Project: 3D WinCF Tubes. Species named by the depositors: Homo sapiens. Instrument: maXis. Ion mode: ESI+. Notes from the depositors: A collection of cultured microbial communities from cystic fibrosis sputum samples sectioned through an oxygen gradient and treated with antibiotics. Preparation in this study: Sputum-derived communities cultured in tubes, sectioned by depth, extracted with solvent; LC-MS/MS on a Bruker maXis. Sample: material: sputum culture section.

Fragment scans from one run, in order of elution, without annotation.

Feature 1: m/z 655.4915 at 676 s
mass      I(rel)
90.974    15
109.061   10
158.964   8
164.157   8
204.910   9
211.112   8
216.928   10
264.265   20
265.284   12
269.986   9
313.265   14
315.048   8
319.223   14
325.227   9
334.720   8
370.249   9
375.323   8
405.234   12
453.324   9
490.216   9
551.031   8
559.448   8
581.851   8
588.530   18
589.522   14
590.486   8
603.530   9
655.487   100

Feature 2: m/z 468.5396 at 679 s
mass      I(rel)
214.253   4
242.288   5
243.285   4
352.202   4
466.411   4
466.534   100
468.539   11

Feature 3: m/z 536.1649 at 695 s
mass      I(rel)
149.046   33
167.055   11
223.061   18
225.048   12
233.029   12
239.092   20
240.098   19
273.983   12
278.101   12
281.053   29
281.295   22
282.048   15
282.280   22
284.301   12
299.060   100
299.310   19
300.062   18
301.059   30
330.201   12
360.023   12
415.039   40
441.289   13
448.109   13
503.118   14
504.106   14
507.097   13
518.477   12
534.555   13

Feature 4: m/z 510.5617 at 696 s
mass      I(rel)
84.041    12
104.969   11
154.155   11
162.043   11
176.069   11
222.862   12
236.245   12
254.287   15
255.257   14
256.261   22
283.266   19
283.324   12
284.181   14
286.316   20
287.185   26
310.339   14
331.890   13
337.115   13
423.148   13
443.340   13
451.474   14
467.422   13
468.204   13
469.375   17
493.546   15
507.553   13
508.580   100
510.562   83

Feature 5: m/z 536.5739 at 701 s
mass      I(rel)
96.082    10
132.980   11
135.012   10
162.078   10
198.116   10
208.171   10
213.241   10
239.230   11
247.876   11
249.158   12
262.245   10
264.266   17
268.291   11
274.069   10
279.283   10
281.303   10
282.279   100
283.282   10
284.047   10
299.062   19
299.110   10
299.317   14
301.061   11
307.286   10
309.104   13
380.417   11
494.403   11
519.583   11

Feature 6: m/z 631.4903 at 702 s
mass      I(rel)
97.092    9
101.065   7
132.985   7
134.014   7
134.991   8
141.127   8
177.115   7
184.077   7
226.946   12
245.233   8
263.233   8
269.259   9
269.987   7
293.206   8
301.014   9
313.276   13
318.218   8
321.231   7
337.264   7
373.282   7
380.316   9
483.686   7
575.507   10
575.579   9
629.372   7
629.468   11
629.546   7
631.489   100

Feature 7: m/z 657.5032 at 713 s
mass      I(rel)
127.113   8
135.000   6
175.149   7
190.046   7
194.165   6
256.964   7
296.187   7
304.198   10
319.225   20
320.224   8
321.234   10
339.294   6
341.298   11
353.300   6
355.238   6
375.242   10
377.262   7
389.303   6
463.410   8
591.490   6
602.539   7
602.896   7
607.542   10
617.573   7
618.517   6
655.491   16
655.570   9
657.505   100

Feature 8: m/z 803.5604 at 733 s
mass      I(rel)
109.096   12
146.981   30
184.074   50
185.073   28
193.158   15
252.268   15
253.272   13
264.268   37
266.285   14
280.333   15
283.263   13
465.184   16
515.344   13
521.473   13
590.611   14
603.385   13
604.518   12
604.591   15
615.309   12
620.602   14
621.601   16
662.619   15
735.583   13
747.483   19
799.565   28
801.565   12
801.656   15
803.557   100

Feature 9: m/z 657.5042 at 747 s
mass      I(rel)
90.976    14
135.074   12
135.104   12
166.095   19
177.117   17
200.039   19
216.915   12
222.891   12
226.949   31
242.280   11
283.279   11
299.298   12
311.283   12
317.158   11
317.196   15
335.127   16
347.295   15
350.991   15
361.934   12
362.309   12
434.950   14
478.099   12
488.337   14
500.127   11
529.276   14
558.601   15
589.465   15
657.503   100

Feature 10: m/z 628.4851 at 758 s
mass      I(rel)
105.066   5
132.991   9
133.085   6
139.011   5
155.103   8
166.095   5
206.883   6
226.963   5
233.028   5
251.200   7
264.267   7
325.243   6
326.241   5
348.904   8
353.194   6
354.922   5
397.229   5
425.013   6
487.019   5
490.240   7
513.336   7
560.404   5
560.497   100
561.500   35
562.044   5
562.191   7
562.500   8
626.605   8

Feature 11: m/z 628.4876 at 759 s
mass      I(rel)
143.994   6
161.029   7
167.176   7
197.152   7
227.956   6
237.220   7
245.225   8
249.144   6
265.206   5
289.916   8
297.287   5
311.259   5
339.296   6
346.281   6
353.267   6
427.163   7
452.216   6
486.451   6
542.525   6
560.500   100
560.585   6
561.497   64
562.507   16
563.532   8
564.769   5
584.501   6
608.488   5
612.609   5

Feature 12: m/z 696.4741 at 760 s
mass      I(rel)
120.964   10
145.083   10
159.128   9
161.102   11
162.042   10
168.036   14
175.144   9
182.166   11
226.951   11
255.116   12
265.264   9
288.942   13
311.299   10
321.862   9
338.334   10
393.977   9
399.150   9
559.521   12
560.499   100
560.585   12
561.503   44
562.505   21
632.557   9
657.027   12
692.603   10
693.616   10
694.435   9
694.620   31

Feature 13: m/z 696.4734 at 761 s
mass      I(rel)
101.069   7
135.121   9
141.127   6
204.917   9
287.960   8
309.268   7
311.292   16
311.334   8
338.349   7
367.345   7
370.354   7
431.110   7
488.225   9
512.970   9
525.084   7
525.385   9
560.502   100
561.342   8
561.436   8
561.506   23
562.510   25
575.517   7
599.511   7
651.573   7
693.071   7
693.547   7
694.422   9
694.635   13

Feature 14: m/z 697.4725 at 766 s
mass      I(rel)
141.157   11
175.041   9
229.953   9
248.238   12
264.258   10
309.267   9
309.291   12
310.320   10
311.298   9
368.388   9
463.992   11
560.114   9
560.498   100
561.505   32
562.489   11
564.179   10
564.358   9
566.707   9
587.417   10
597.497   9
608.610   13
630.559   11
639.497   13
641.497   10
693.591   9
694.623   18
695.602   11
695.639   22

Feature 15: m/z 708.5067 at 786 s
mass      I(rel)
109.104   8
176.993   7
184.071   18
185.075   12
190.018   7
233.023   7
240.085   7
306.285   7
397.908   6
422.345   10
495.262   49
498.267   7
551.328   68
551.628   6
552.329   14
553.329   6
554.335   7
565.536   7
607.390   100
608.397   28
609.396   16
663.450   62
664.452   15
665.462   17
670.933   8
705.711   7
706.508   8
708.507   7

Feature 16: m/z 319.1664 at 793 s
mass      I(rel)
120.043   8
120.084   11
147.114   8
161.032   9
173.083   7
176.077   9
195.090   8
197.082   11
198.099   12
199.097   11
202.129   11
212.102   16
213.112   41
214.112   11
215.100   9
222.098   9
236.105   20
237.113   28
238.117   9
239.104   8
246.214   9
259.120   10
261.117   21
262.118   16
263.090   9
278.145   12
303.158   9
319.168   100

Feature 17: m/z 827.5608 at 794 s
mass      I(rel)
86.093    12
107.056   7
146.981   6
148.084   20
162.105   13
163.103   6
165.114   76
166.117   14
167.091   9
184.073   100
216.921   7
252.274   6
330.913   6
509.971   6
549.485   7
551.500   8
565.561   6
628.551   7
663.644   7
685.425   12
725.554   6
756.555   8
760.491   9
765.573   9
766.575   7
770.488   9
823.679   6
825.630   7
